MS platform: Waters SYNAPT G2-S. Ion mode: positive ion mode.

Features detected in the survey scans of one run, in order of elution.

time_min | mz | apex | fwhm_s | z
6.48 | 150.113 | 2.6e2 | 1 | -
6.51 | 82.998 | 4.3e2 | 2 | -
6.52 | 99.979 | 2.6e2 | 2 | -
6.52 | 768.115 | 2.5e2 | 1 | -
6.52 | 428.036 | 2.8e2 | 2 | -
6.52 | 312.225 | 2.4e2 | 1 | -
6.54 | 384.564 | 2.8e2 | 4 | -
6.54 | 287.082 | 2.5e2 | 1 | -
6.54 | 124.025 | 5.0e2 | 3 | -
6.54 | 128.954 | 3.8e2 | 2 | -
6.56 | 214.954 | 2.7e2 | 2 | -
6.56 | 428.036 | 2.4e2 | 2 | -
6.57 | 183.115 | 2.5e2 | 2 | -
6.58 | 276.054 | 2.7e2 | 1 | -
6.58 | 388.256 | 2.3e2 | 3 | -
6.58 | 194.121 | 3.4e2 | 3 | -
6.60 | 371.228 | 2.9e2 | 1 | -
6.63 | 261.130 | 2.3e2 | 3 | -
6.63 | 183.113 | 2.6e2 | 4 | -
6.63 | 171.150 | 2.5e2 | 5 | -
6.66 | 428.039 | 3.9e2 | 8 | -
6.66 | 150.113 | 3.1e2 | 4 | -
6.67 | 136.061 | 2.5e2 | 1 | -
6.69 | 82.998 | 3.0e2 | 2 | -
6.71 | 415.254 | 4.9e2 | 5 | -
6.72 | 432.280 | 4.7e2 | 4 | -
6.72 | 111.092 | 3.8e2 | 1 | -
6.73 | 428.035 | 3.6e2 | 3 | -
6.73 | 432.284 | 3.3e2 | 1 | -
6.73 | 170.129 | 2.6e2 | 1 | -
6.74 | 415.256 | 3.3e2 | 2 | -
6.75 | 157.044 | 2.9e2 | 1 | -
6.75 | 140.004 | 2.9e2 | 1 | -
6.77 | 150.112 | 3.0e2 | 2 | -
6.78 | 280.092 | 2.4e2 | 1 | -
6.78 | 111.092 | 3.2e2 | 1 | -
6.79 | 136.062 | 2.5e2 | 2 | -
6.79 | 768.125 | 2.6e2 | 2 | -
6.82 | 194.119 | 3.7e2 | 1 | -
6.82 | 183.112 | 2.5e2 | 2 | -
6.89 | 171.148 | 2.8e2 | 1 | -
6.89 | 170.129 | 2.4e2 | 3 | -
6.89 | 124.025 | 5.4e2 | 1 | -
6.90 | 82.998 | 3.4e2 | 1 | -
6.90 | 140.002 | 4.4e2 | 1 | -
6.90 | 183.114 | 3.5e2 | 3 | -
6.91 | 459.280 | 3.5e2 | 3 | -
6.92 | 111.092 | 3.4e2 | 1 | -
6.92 | 214.956 | 2.4e2 | 3 | -
6.92 | 136.062 | 3.3e2 | 1 | -
6.93 | 768.124 | 2.5e2 | 1 | -
6.94 | 128.954 | 2.9e2 | 1 | -
6.94 | 150.112 | 2.6e2 | 2 | -
6.95 | 432.281 | 2.9e2 | 5 | -
6.96 | 415.253 | 3.1e2 | 1 | -
6.96 | 577.239 | 3.1e2 | 4 | -
6.97 | 136.063 | 2.7e2 | 2 | -
6.99 | 415.252 | 2.9e2 | 1 | -
7.02 | 183.113 | 3.2e2 | 2 | -
7.04 | 194.121 | 3.7e2 | 3 | -
7.04 | 170.129 | 2.9e2 | 4 | -
7.06 | 476.302 | 3.1e2 | 1 | -
7.11 | 82.998 | 5.3e2 | 3 | -
7.12 | 768.119 | 2.6e2 | 4 | -
7.13 | 275.049 | 2.4e2 | 3 | -
7.14 | 150.112 | 2.5e2 | 3 | -
7.15 | 136.062 | 3.0e2 | 4 | -
7.17 | 564.357 | 3.4e2 | 2 | -
7.17 | 136.063 | 2.9e2 | 2 | -
7.19 | 476.306 | 3.2e2 | 1 | -
7.20 | 171.150 | 3.0e2 | 3 | -
7.20 | 214.953 | 2.5e2 | 4 | -
7.21 | 326.231 | 2.5e2 | 2 | -
7.24 | 183.112 | 3.2e2 | 2 | -
7.24 | 252.154 | 2.6e2 | 1 | -
7.25 | 564.351 | 4.2e2 | 1 | -
7.26 | 128.954 | 3.6e2 | 2 | -
7.29 | 608.385 | 5.5e2 | 4 | -
7.32 | 520.336 | 3.4e2 | 3 | -
7.33 | 149.023 | 3.8e2 | 1 | -
7.33 | 608.386 | 5.0e2 | 3 | 1
7.33 | 768.119 | 4.2e2 | 2 | -
7.34 | 428.034 | 3.2e2 | 5 | -
7.37 | 520.332 | 3.0e2 | 2 | -
7.37 | 214.956 | 2.5e2 | 3 | -
7.37 | 171.149 | 2.9e2 | 1 | -
7.37 | 150.113 | 2.9e2 | 8 | -
7.38 | 170.129 | 2.8e2 | 1 | -
7.39 | 652.419 | 4.7e2 | 2 | -
7.40 | 214.954 | 2.8e2 | 3 | -
7.41 | 124.025 | 5.0e2 | 4 | -
7.46 | 696.438 | 4.2e2 | 2 | 1
7.46 | 207.149 | 2.4e2 | 2 | -
7.47 | 183.114 | 3.8e2 | 7 | -
7.47 | 197.129 | 2.5e2 | 1 | -
7.48 | 428.035 | 3.2e2 | 8 | -
7.50 | 768.120 | 3.1e2 | 5 | -
7.50 | 428.040 | 2.8e2 | 3 | -
7.50 | 171.151 | 3.0e2 | 4 | -
7.51 | 564.357 | 2.9e2 | 5 | -
7.51 | 1006.821 | 2.7e2 | 6 | -
7.53 | 1006.487 | 3.1e2 | 3 | -
7.54 | 1000.478 | 3.5e2 | 3 | -
7.55 | 1000.820 | 2.6e2 | 8 | -
7.55 | 82.998 | 3.2e2 | 4 | -
7.55 | 256.967 | 2.6e2 | 1 | -
7.55 | 608.386 | 3.1e2 | 3 | -
7.57 | 740.468 | 2.4e2 | 5 | 1
7.57 | 740.456 | 2.4e2 | 6 | 1
7.57 | 128.955 | 3.7e2 | 1 | -
7.57 | 102.969 | 2.5e2 | 2 | -
7.58 | 256.965 | 5.6e2 | 1 | -
7.58 | 280.091 | 2.6e2 | 1 | -
7.58 | 59.061 | 2.4e2 | 1 | -
7.58 | 784.500 | 2.6e2 | 1 | -
7.59 | 478.317 | 2.3e2 | 1 | -
7.60 | 111.092 | 3.0e2 | 3 | -
7.60 | 273.169 | 3.0e2 | 3 | -
7.62 | 150.113 | 3.4e2 | 3 | -
7.62 | 784.487 | 2.4e2 | 4 | -
7.63 | 428.038 | 4.5e2 | 2 | -
7.64 | 273.167 | 2.7e2 | 5 | -
7.64 | 768.123 | 3.0e2 | 1 | -
7.65 | 1061.800 | 3.0e2 | 2 | -
7.68 | 170.130 | 2.5e2 | 2 | -
7.72 | 208.170 | 3.1e2 | 7 | -
7.73 | 171.149 | 3.2e2 | 3 | -
7.75 | 768.125 | 2.8e2 | 3 | 1
7.76 | 740.469 | 3.4e2 | 1 | -
7.77 | 136.062 | 2.9e2 | 11 | -
7.78 | 384.563 | 2.8e2 | 1 | -
7.78 | 157.975 | 2.7e2 | 2 | -
7.79 | 768.118 | 2.9e2 | 2 | -
7.79 | 124.025 | 5.4e2 | 3 | -
7.80 | 183.113 | 3.7e2 | 5 | -
7.80 | 236.168 | 3.1e2 | 3 | -
7.82 | 187.143 | 2.4e2 | 2 | -
7.82 | 167.156 | 2.5e2 | 2 | -
7.82 | 194.118 | 5.3e2 | 4 | -
7.83 | 100.113 | 3.0e2 | 4 | -
7.87 | 308.231 | 4.6e2 | 4 | -
7.87 | 150.113 | 3.9e2 | 3 | -
7.87 | 227.213 | 3.4e2 | 3 | -
7.88 | 252.196 | 4.5e2 | 4 | -
7.88 | 214.955 | 2.6e2 | 4 | -
7.89 | 128.955 | 3.4e2 | 1 | -
7.89 | 226.180 | 3.0e2 | 4 | -
7.91 | 171.150 | 2.7e2 | 2 | -
7.91 | 236.168 | 2.5e2 | 1 | -
7.92 | 124.025 | 5.4e2 | 1 | -
7.92 | 136.064 | 2.9e2 | 1 | -
7.93 | 611.306 | 2.3e2 | 5 | -
7.93 | 82.998 | 3.4e2 | 5 | -
7.94 | 256.965 | 4.6e2 | 4 | -
7.94 | 183.113 | 3.2e2 | 5 | -
7.95 | 759.231 | 2.3e2 | 2 | -
7.99 | 308.232 | 3.7e2 | 4 | -
8.01 | 394.307 | 3.4e2 | 2 | -
8.01 | 150.113 | 2.6e2 | 1 | -
8.02 | 236.167 | 3.4e2 | 7 | -
8.04 | 128.954 | 3.4e2 | 4 | -
8.04 | 183.114 | 4.6e2 | 1 | -
8.05 | 111.093 | 3.7e2 | 3 | -
8.06 | 252.195 | 2.8e2 | 2 | -
8.10 | 128.954 | 2.8e2 | 2 | -
8.14 | 127.112 | 4.3e2 | 2 | -
8.14 | 285.164 | 2.9e2 | 1 | -
8.15 | 916.212 | 4.5e2 | 3 | -
8.15 | 466.590 | 4.7e2 | 3 | -
8.15 | 508.003 | 2.8e2 | 2 | -
8.18 | 171.150 | 2.6e2 | 1 | -
8.18 | 128.954 | 2.3e2 | 1 | -
8.19 | 448.617 | 4.5e2 | 6 | -
8.22 | 199.181 | 3.4e2 | 3 | -
8.23 | 124.025 | 4.6e2 | 4 | -
8.24 | 269.223 | 4.1e2 | 6 | -
8.24 | 626.325 | 3.2e2 | 3 | -
8.31 | 140.003 | 5.4e2 | 8 | -
8.31 | 194.118 | 3.8e2 | 2 | -
8.32 | 124.025 | 3.8e2 | 6 | -
8.36 | 269.223 | 4.1e2 | 4 | -
8.38 | 768.122 | 5.4e2 | 8 | -
8.39 | 399.218 | 4.0e2 | 5 | -
8.43 | 140.003 | 4.9e2 | 4 | -
8.53 | 399.217 | 4.0e2 | 3 | -
8.53 | 194.119 | 3.2e2 | 2 | -
8.53 | 124.025 | 3.9e2 | 2 | -
8.67 | 431.278 | 4.5e2 | 4 | -
8.71 | 140.003 | 5.6e2 | 6 | -
8.77 | 399.217 | 5.6e2 | 3 | -
8.87 | 399.218 | 4.9e2 | 4 | -
8.87 | 768.124 | 4.9e2 | 10 | -
8.88 | 922.256 | 5.4e2 | 2 | -
8.91 | 1048.402 | 4.3e2 | 2 | -
8.98 | 315.265 | 5.5e2 | 2 | -
8.98 | 399.217 | 4.2e2 | 3 | -
9.00 | 140.003 | 5.0e2 | 12 | -
9.06 | 399.218 | 4.6e2 | 6 | -
9.15 | 428.036 | 4.3e2 | 5 | -
9.19 | 399.218 | 4.6e2 | 5 | -
